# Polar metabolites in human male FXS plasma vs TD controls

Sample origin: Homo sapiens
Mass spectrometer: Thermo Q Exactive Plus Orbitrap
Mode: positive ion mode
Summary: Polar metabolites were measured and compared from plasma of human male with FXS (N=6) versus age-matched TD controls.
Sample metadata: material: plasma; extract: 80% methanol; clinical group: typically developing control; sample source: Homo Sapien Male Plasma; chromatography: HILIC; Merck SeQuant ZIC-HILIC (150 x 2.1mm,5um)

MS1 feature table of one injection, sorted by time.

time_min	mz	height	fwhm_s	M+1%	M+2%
0.12	189.066	5.2e4	16	-	-
0.15	189.102	4.4e4	16	-	-
0.15	222.098	3.9e4	6	-	-
0.17	278.065	4.6e4	6	-	-
0.17	223.074	4.3e4	13	-	-
0.19	142.105	4.4e4	48	-	-
0.19	132.077	4.1e4	16	-	-
0.24	196.064	4.9e4	9	-	-
0.27	269.211	4.4e4	17	-	-
0.29	188.129	5.5e4	40	-	-
0.29	206.067	5.1e4	23	-	-
0.29	168.138	4.2e4	12	-	-
0.29	209.013	4.1e4	13	-	-
0.29	219.087	3.8e4	20	-	-
0.31	178.133	6.2e4	6	-	-
0.31	224.103	4.3e4	17	-	-
0.34	168.076	4.3e4	16	-	-
0.34	409.183	3.6e4	17	-	-
0.34	234.038	3.6e4	9	-	-
0.36	178.116	6.8e4	25	-	-
0.36	203.081	5.3e4	65	-	-
0.36	135.055	5.2e4	58	-	-
0.36	193.108	5.0e4	26	-	-
0.36	217.097	4.7e4	12	-	-
0.39	145.985	4.4e4	10	-	-
0.41	248.113	4.5e4	17	-	-
0.41	160.076	4.4e4	12	-	-
0.41	215.157	4.3e4	9	-	-
0.41	156.138	4.2e4	23	-	-
0.43	118.082	1.0e5	12	-	-
0.43	223.064	4.1e4	25	-	-
0.43	240.113	4.1e4	10	-	-
0.46	180.065	3.5e4	17	-	-
0.48	91.055	2.5e5	23	-	-
0.48	178.133	7.2e4	10	-	-
0.48	239.211	4.9e4	20	-	-
0.48	438.378	4.4e4	25	-	-
0.48	235.107	4.3e4	14	-	-
0.51	127.050	2.1e5	6	-	-
0.51	118.091	9.1e4	16	-	-
0.51	585.287	7.7e4	17	-	-
0.51	158.040	5.6e4	85	-	-
0.51	245.149	4.7e4	17	-	-
0.51	172.133	4.7e4	35	-	-
0.51	164.070	4.7e4	25	-	-
0.51	189.066	4.6e4	9	-	-
0.51	173.103	4.4e4	23	-	-
0.51	163.050	4.3e4	26	-	-
0.53	282.119	5.3e4	20	-	-
0.53	223.074	4.7e4	30	-	-
0.53	165.077	4.1e4	9	-	-
0.56	130.163	4.8e4	25	-	-
0.56	200.058	4.2e4	23	-	-
0.56	122.085	4.0e4	22	-	-
0.58	163.133	4.5e4	13	-	-
0.58	143.034	4.4e4	16	-	-
0.58	198.112	4.1e4	29	-	-
0.58	393.297	3.5e4	13	-	-
0.60	178.133	7.9e4	7	-	-
0.60	248.077	6.3e4	100	-	-
0.60	136.057	5.7e4	12	-	-
0.60	237.123	5.2e4	25	-	-
0.60	204.123	4.8e4	19	-	-
0.60	146.117	4.5e4	16	-	-
0.60	172.112	4.4e4	30	-	-
0.63	128.082	4.2e5	101	-	-
0.63	145.108	9.1e4	101	-	-
0.63	181.108	4.8e4	55	-	-
0.63	344.227	4.6e4	16	-	-
0.63	123.067	4.5e4	9	-	-
0.65	348.070	6.5e4	19	-	-
0.65	135.092	6.2e4	75	-	-
0.65	196.097	4.4e4	16	-	-
0.65	104.037	3.9e4	19	-	-
0.68	234.038	4.9e4	9	-	-
0.68	147.076	4.1e4	13	-	-
0.68	178.035	3.7e4	20	-	-
0.70	127.087	5.0e5	12	-	-
0.70	207.076	6.1e4	71	-	-
0.70	251.248	5.6e4	39	-	-
0.70	210.196	5.5e4	22	-	-
0.70	192.088	5.0e4	71	-	-
0.70	150.066	4.6e4	75	-	-
0.70	119.118	4.5e4	13	-	-
0.70	100.040	4.3e4	38	-	-
0.70	226.118	4.3e4	17	-	-
0.70	176.070	4.1e4	23	-	-
0.70	198.149	3.9e4	12	-	-
0.70	340.393	3.5e4	10	-	-
0.72	252.144	4.2e4	6	-	-
0.72	219.087	3.8e4	14	-	-
0.75	118.083	6.2e4	12	-	-
0.75	100.051	5.6e4	49	-	-
0.75	139.988	5.0e4	16	-	-
0.77	237.163	4.5e4	22	-	-
0.80	130.164	7.4e4	16	-	-
0.80	124.052	4.8e4	38	-	-
0.80	143.034	4.4e4	9	-	-
0.80	344.227	4.0e4	22	-	-
0.82	178.131	9.0e4	65	-	-
0.82	130.154	8.4e4	32	-	-
0.82	147.092	4.5e4	19	-	-
0.84	283.175	4.2e4	23	-	-
0.84	165.077	4.1e4	12	-	-
0.87	178.086	5.5e4	22	-	-
0.87	332.331	5.3e4	12	-	-
0.87	328.295	5.0e4	46	-	-
0.87	215.157	4.0e4	19	-	-
0.89	208.022	1.1e5	49	-	-
0.89	118.090	9.9e4	72	-	-
0.89	541.261	5.3e4	12	-	-
0.89	214.099	4.8e4	52	-	-
0.89	141.138	4.7e4	17	-	-
0.89	278.903	3.7e4	19	-	-
0.92	127.087	5.1e5	12	-	-
0.92	71.061	3.7e4	12	-	-
0.94	204.123	5.2e4	20	-	-
0.94	758.568	4.4e4	12	-	-
0.96	178.130	6.7e4	45	-	-
0.96	282.119	3.8e4	9	-	-
0.99	117.066	6.1e4	53	-	-
0.99	224.139	5.4e4	49	-	-
0.99	195.076	5.2e4	49	-	-
0.99	123.067	5.2e4	33	-	-
0.99	150.055	4.9e4	32	-	-
0.99	233.092	4.7e4	17	-	-
0.99	453.209	4.1e4	16	-	-
0.99	174.112	3.8e4	16	-	-
1.01	192.175	1.4e5	38	-	-
1.01	118.082	7.7e4	16	-	-
1.01	409.183	6.2e4	22	-	-
1.01	227.139	6.2e4	49	-	-
1.01	131.156	5.8e4	22	-	-
1.01	207.087	5.6e4	46	-	-
1.04	284.196	5.1e4	66	-	-
1.06	118.091	1.1e5	45	-	-
1.06	144.927	6.8e4	65	-	-
1.06	203.139	6.4e4	53	-	-
1.06	252.144	5.0e4	9	-	-
1.06	147.076	4.9e4	10	-	-
1.06	237.123	4.8e4	23	-	-
1.06	369.428	4.8e4	29	-	-
1.06	201.160	4.7e4	12	-	-
1.06	209.148	4.3e4	39	-	-
1.09	206.129	5.0e4	38	-	-
1.09	163.050	4.6e4	12	-	-
1.11	118.082	1.1e5	40	-	-
1.11	222.148	6.1e4	52	-	-
1.11	122.077	5.4e4	20	-	-
1.11	177.138	4.6e4	10	-	-
1.11	225.087	4.5e4	10	-	-
1.13	152.082	1.1e5	103	-	-
1.13	178.114	8.7e4	27	-	-
1.13	184.097	4.6e4	20	-	-
1.13	240.113	4.5e4	26	-	-
1.13	71.061	4.4e4	16	-	-
1.13	189.066	3.5e4	9	-	-
1.16	520.508	4.7e4	9	-	-
1.16	388.253	4.3e4	32	-	-
1.18	130.123	3.2e5	90	-	-
1.18	141.138	7.7e4	39	-	-
1.18	139.988	5.7e4	13	-	-
1.18	182.165	5.5e4	51	-	-
1.18	133.079	5.2e4	19	-	-
1.18	663.453	4.8e4	7	-	-
1.18	100.040	4.4e4	7	-	-
1.18	150.091	4.1e4	14	-	-
1.18	156.102	3.8e4	25	-	-
1.21	179.092	6.0e4	101	-	-
1.21	237.163	5.0e4	25	-	-
1.21	348.070	3.8e4	16	-	-
1.23	213.232	6.3e4	32	-	-
1.23	183.077	6.0e4	42	-	-
1.23	184.144	4.0e4	7	-	-
1.25	124.052	4.0e4	16	-	-
1.28	136.076	6.5e4	45	-	-
1.28	223.074	4.7e4	13	-	-
1.28	758.567	4.5e4	10	-	-
1.28	233.092	4.4e4	13	-	-
1.30	150.077	3.6e5	25	-	-
1.30	337.295	8.0e4	49	-	-
1.30	122.060	5.8e4	74	-	-
1.30	155.093	4.2e4	30	-	-
1.30	157.045	3.7e4	16	-	-
1.33	215.157	5.3e4	40	-	-
1.33	122.085	5.2e4	26	-	-
1.33	145.985	4.2e4	27	-	-
1.33	144.138	4.2e4	20	-	-
1.33	152.022	3.5e4	13	-	-
1.35	91.055	3.0e5	52	-	-
1.35	132.056	4.5e4	16	-	-
1.35	497.235	4.3e4	9	-	-
1.37	204.123	5.8e4	26	-	-
1.37	154.050	5.6e4	48	-	-
1.37	209.128	5.5e4	59	-	-
1.37	146.117	5.4e4	23	-	-
1.37	270.109	5.3e4	39	-	-
1.37	100.051	4.9e4	35	-	-
1.37	163.133	4.7e4	17	-	-
1.37	169.108	4.1e4	13	-	-
1.40	212.104	5.8e4	13	-	-
1.40	176.082	5.6e4	55	-	-
1.40	209.013	5.4e4	65	-	-
1.40	178.108	5.2e4	22	-	-
1.40	245.149	5.1e4	30	-	-
1.40	168.149	4.0e4	12	-	-
1.40	164.070	4.0e4	7	-	-
1.40	130.106	3.9e4	26	-	-
1.40	249.123	3.8e4	9	-	-
1.42	118.082	8.5e4	26	-	-
1.42	223.064	4.9e4	33	-	-
1.42	191.092	4.9e4	20	-	-
1.42	224.139	4.8e4	20	-	-
1.42	388.341	4.3e4	26	-	-
1.42	235.107	4.1e4	12	-	-
1.45	170.092	5.2e4	87	-	-
1.45	100.040	4.7e4	20	-	-
1.45	428.275	4.7e4	25	-	-
1.45	520.508	4.4e4	16	-	-
1.45	196.097	4.2e4	12	-	-
1.45	123.078	3.7e4	10	-	-
1.47	206.154	3.7e5	42	16	-
1.47	186.076	5.9e4	71	-	-
1.47	184.097	4.4e4	13	-	-
1.47	409.183	4.1e4	17	-	-
1.49	156.138	4.8e4	13	-	-
1.49	178.086	4.2e4	16	-	-
1.52	235.080	5.7e4	30	-	-
1.52	248.112	4.8e4	12	-	-
1.52	203.081	4.3e4	16	-	-
1.54	116.144	8.4e4	91	-	-
1.54	181.133	5.0e4	26	-	-
1.54	193.154	4.5e4	27	-	-
1.54	150.055	4.4e4	22	-	-
1.57	136.056	6.7e4	35	-	-
1.57	221.092	6.7e4	29	-	-
1.57	179.119	6.3e4	23	-	-
1.57	169.133	5.8e4	29	-	-
1.57	158.117	5.6e4	95	-	-
1.57	144.138	5.5e4	13	-	-
1.57	189.066	5.2e4	19	-	-
1.57	174.077	4.9e4	26	-	-
1.57	215.139	4.9e4	22	-	-
1.57	278.903	4.5e4	30	-	-
1.57	200.139	4.2e4	29	-	-
1.57	198.112	3.3e4	10	-	-
1.59	98.072	5.1e5	107	-	-
1.59	210.196	7.1e4	42	-	-
1.59	164.067	6.0e4	90	-	-
1.59	97.040	5.4e4	19	-	-
1.59	100.087	5.4e4	13	-	-
1.59	113.090	5.1e4	14	-	-
1.59	353.207	4.6e4	13	-	-
1.59	157.061	4.6e4	13	-	-
1.59	133.079	4.6e4	17	-	-
1.59	332.331	4.5e4	12	-	-
1.59	119.118	4.5e4	14	-	-
1.59	165.077	4.5e4	36	-	-
1.61	178.133	1.0e5	33	-	-
1.61	129.055	6.8e4	51	-	-
1.61	220.108	5.3e4	25	-	-
1.61	160.076	5.2e4	65	-	-
1.61	222.123	5.2e4	17	-	-
1.61	200.058	4.6e4	14	-	-
1.64	132.056	5.3e4	10	-	-
1.64	87.044	4.2e4	27	-	-
1.64	173.103	3.8e4	13	-	-
1.66	199.217	1.7e5	16	-	-
1.66	178.114	9.8e4	29	-	-
1.66	136.056	6.8e4	10	-	-
1.66	122.077	6.1e4	12	-	-
1.66	227.102	5.7e4	26	-	-
1.66	184.144	5.3e4	6	-	-
1.66	196.080	5.1e4	16	-	-
1.66	177.139	4.8e4	10	-	-
1.66	123.067	4.8e4	16	-	-
1.66	369.428	4.6e4	13	-	-
1.69	161.128	5.4e4	14	-	-
1.69	214.099	5.1e4	14	-	-
1.69	233.092	4.0e4	13	-	-
1.71	339.311	1.3e5	33	-	-
1.71	178.097	5.8e4	6	-	-
1.73	127.087	5.3e5	9	-	-
1.73	178.116	8.7e4	7	-	-
1.73	182.190	7.8e4	30	-	-
1.76	204.138	1.2e5	27	-	-
1.76	196.133	5.6e4	94	-	-
1.78	520.355	2.4e5	6	-	-
1.78	615.459	2.0e5	6	-	-
1.81	563.428	4.9e5	7	41	-
1.81	640.550	3.2e5	9	-	-
1.81	594.507	2.7e5	7	-	-
1.81	633.448	2.4e5	6	-	-
1.81	596.523	1.9e5	9	-	-
1.81	603.534	1.8e5	7	-	-
1.81	568.493	1.2e5	7	-	-
1.83	118.065	4.7e5	20	-	-
1.83	95.086	4.6e5	18	-	-
1.83	334.295	4.4e5	13	-	-
1.83	904.589	4.3e5	7	55	-
1.83	557.457	3.9e5	10	-	-
1.83	109.101	3.9e5	20	-	-
1.83	591.461	3.7e5	10	45	-
1.83	81.070	3.4e5	16	-	-
1.83	592.493	3.4e5	9	-	-
1.83	405.372	3.2e5	11	42	-
1.83	505.425	3.2e5	14	-	-
1.83	551.466	2.7e5	13	38	-
1.83	680.480	2.2e5	7	-	-
1.83	812.544	2.0e5	7	-	-
1.83	887.563	1.8e5	6	-	-
1.83	165.127	1.7e5	11	-	-
1.83	536.431	1.5e5	14	-	-
1.83	628.513	1.4e5	6	-	-
1.83	608.488	1.3e5	6	-	-
1.83	542.478	1.2e5	10	-	-
1.83	261.221	1.2e5	10	-	-
1.83	197.153	1.1e5	10	-	-
1.83	316.284	1.1e5	9	-	-
1.83	83.086	1.1e5	16	-	-
1.83	423.383	1.0e5	7	-	-
1.83	589.445	9.5e4	6	-	-
1.85	610.503	5.2e5	9	35	-
1.85	87.399	4.8e5	4	-	-
1.85	541.446	3.7e5	11	37	-
1.85	586.504	3.7e5	13	39	-
1.85	84.509	3.6e5	4	-	-
1.85	179.143	3.6e5	13	-	-
1.85	181.158	3.5e5	11	-	-
1.85	315.253	3.5e5	9	-	-
1.85	549.451	3.3e5	10	-	-
1.85	89.618	3.2e5	8	-	-
1.85	163.148	3.2e5	16	-	-
1.85	199.169	3.1e5	10	-	-
1.85	449.362	3.0e5	18	39	-
1.85	161.132	2.9e5	11	-	-
1.85	573.451	2.8e5	10	-	-
1.85	750.543	2.7e5	7	-	-
1.85	435.346	2.7e5	11	-	-
1.85	535.399	2.5e5	14	-	-
1.85	429.372	2.3e5	7	-	-
1.85	175.148	2.1e5	13	-	-
1.85	540.463	2.1e5	9	40	-
1.85	724.527	2.1e5	7	-	-
1.85	477.394	2.0e5	13	-	-
1.85	433.367	2.0e5	16	-	-
1.85	752.557	2.0e5	11	-	-
1.85	391.356	1.9e5	9	-	-
1.85	567.461	1.9e5	11	-	-
1.85	484.399	1.9e5	13	-	-
1.85	533.456	1.9e5	9	-	-
1.85	547.435	1.9e5	11	-	-
1.85	197.190	1.8e5	10	-	-
1.85	407.388	1.8e5	10	-	-
1.85	584.489	1.8e5	13	-	-
1.85	193.158	1.7e5	18	-	-
1.85	97.101	1.7e5	10	-	-
1.85	147.117	1.7e5	17	-	-
1.85	149.132	1.6e5	14	-	-
1.85	253.216	1.5e5	13	-	-
1.85	512.431	1.5e5	13	-	-
1.85	820.524	1.5e5	7	-	-
1.85	111.117	1.4e5	10	-	-
1.85	419.351	1.4e5	9	-	-
1.85	431.351	1.1e5	8	-	-
1.85	298.274	1.1e5	9	-	-
1.85	740.522	1.1e5	8	-	-
1.85	569.477	1.1e5	8	-	-
1.88	495.404	5.2e5	13	31	-
1.88	337.200	4.9e5	13	-	-
1.88	804.551	4.6e5	16	-	-
1.88	768.552	4.6e5	16	-	-
1.88	503.409	3.8e5	10	-	-
1.88	820.620	3.7e5	14	46	-
1.88	830.568	3.4e5	14	-	-
1.88	493.388	3.3e5	14	-	-
1.88	87.511	3.0e5	7	-	-
1.88	149.096	2.9e5	14	-	-
1.88	189.112	2.7e5	13	-	-
1.88	538.446	2.2e5	16	-	-
1.88	796.525	2.2e5	10	-	-
1.88	556.458	2.0e5	7	-	-
1.88	135.117	1.9e5	20	-	-
1.88	171.138	1.7e5	21	-	-
1.88	451.378	1.6e5	13	-	-
1.88	403.356	1.6e5	10	-	-
1.88	766.537	1.4e5	7	-	-
1.88	511.399	1.4e5	8	-	-
1.88	235.205	1.3e5	8	-	-
1.88	425.398	1.2e5	7	-	-
1.88	531.441	1.1e5	10	-	-
1.88	492.375	1.1e5	11	-	-
1.88	183.138	1.0e5	9	-	-
1.88	167.106	1.0e5	18	-	-
1.90	90.066	4.9e5	16	-	-
1.90	89.842	3.7e5	14	-	-
1.90	537.415	3.2e5	13	-	-
1.90	822.635	2.8e5	14	47	-
1.90	517.388	2.4e5	17	-	-
1.90	818.603	2.3e5	14	43	-
